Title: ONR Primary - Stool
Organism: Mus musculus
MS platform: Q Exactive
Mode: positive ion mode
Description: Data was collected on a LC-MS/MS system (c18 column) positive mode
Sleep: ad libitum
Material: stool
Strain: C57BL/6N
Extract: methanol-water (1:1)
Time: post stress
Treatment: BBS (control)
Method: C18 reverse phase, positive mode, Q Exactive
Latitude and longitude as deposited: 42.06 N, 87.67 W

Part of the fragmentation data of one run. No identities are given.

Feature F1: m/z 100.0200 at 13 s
mz:82.014, rel:1000; mz:58.998, rel:675; mz:77.008, rel:485; mz:95.019, rel:93
mz:59.941, rel:47; mz:83.014, rel:42; mz:58.954, rel:38; mz:59.999, rel:35
mz:58.933, rel:27; mz:78.009, rel:26; mz:57.935, rel:21

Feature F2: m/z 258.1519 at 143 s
mz:258.152, rel:1000; mz:214.126, rel:148; mz:140.068, rel:133; mz:92.047, rel:23

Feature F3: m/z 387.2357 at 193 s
mz:387.235, rel:1000; mz:86.097, rel:103; mz:84.081, rel:88; mz:57.905, rel:51

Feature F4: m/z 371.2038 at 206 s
mz:371.203, rel:1000; mz:327.279, rel:41; mz:269.159, rel:38; mz:84.081, rel:36
mz:86.096, rel:36

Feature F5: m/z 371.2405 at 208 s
mz:371.241, rel:1000; mz:360.238, rel:20; mz:69.974, rel:20; mz:288.315, rel:20
mz:301.208, rel:19; mz:103.028, rel:18; mz:102.951, rel:18; mz:84.080, rel:17
mz:275.709, rel:17

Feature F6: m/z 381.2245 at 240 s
mz:381.223, rel:1000; mz:110.012, rel:61; mz:60.955, rel:57

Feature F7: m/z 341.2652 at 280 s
mz:341.267, rel:1000; mz:125.096, rel:116; mz:67.054, rel:99; mz:107.085, rel:85
mz:80.948, rel:78; mz:221.207, rel:77; mz:97.101, rel:75; mz:221.237, rel:68
mz:147.129, rel:68; mz:129.998, rel:65; mz:51.942, rel:63; mz:53.933, rel:50
mz:53.048, rel:49

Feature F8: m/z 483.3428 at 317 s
mz:182.833, rel:1000; mz:85.941, rel:870

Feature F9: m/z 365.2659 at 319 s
mz:365.267, rel:1000; mz:279.698, rel:28; mz:329.211, rel:27; mz:239.029, rel:27
mz:169.101, rel:26

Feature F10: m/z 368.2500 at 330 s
mz:368.249, rel:1000; mz:159.117, rel:282; mz:173.132, rel:200; mz:175.134, rel:182
mz:224.197, rel:154

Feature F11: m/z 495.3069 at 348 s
mz:495.307, rel:1000; mz:120.081, rel:100; mz:280.492, rel:32; mz:450.215, rel:28
mz:247.342, rel:28; mz:78.666, rel:27; mz:176.341, rel:25; mz:123.743, rel:24
mz:118.690, rel:24; mz:64.234, rel:23

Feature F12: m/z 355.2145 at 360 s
mz:355.214, rel:1000; mz:337.209, rel:401

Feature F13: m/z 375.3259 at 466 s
mz:123.044, rel:1000; mz:375.324, rel:166; mz:91.909, rel:42

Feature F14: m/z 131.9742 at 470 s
mz:88.004, rel:1000; mz:97.009, rel:615; mz:89.002, rel:511; mz:98.007, rel:315
mz:115.964, rel:218; mz:90.903, rel:205; mz:87.004, rel:115; mz:117.960, rel:99
mz:113.964, rel:82; mz:72.937, rel:67; mz:116.972, rel:52; mz:106.015, rel:42
mz:78.999, rel:42; mz:100.014, rel:36; mz:131.974, rel:35; mz:62.929, rel:22

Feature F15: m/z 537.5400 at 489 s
mz:282.278, rel:1000; mz:281.296, rel:345; mz:299.304, rel:119; mz:283.284, rel:79
mz:196.833, rel:64; mz:336.352, rel:64; mz:77.060, rel:51

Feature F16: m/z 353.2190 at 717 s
mz:230.139, rel:1000; mz:248.901, rel:323; mz:124.087, rel:161; mz:84.960, rel:139
mz:148.087, rel:126; mz:266.911, rel:123; mz:154.957, rel:86; mz:237.115, rel:74
mz:293.181, rel:72; mz:220.278, rel:70; mz:225.212, rel:64; mz:140.011, rel:58
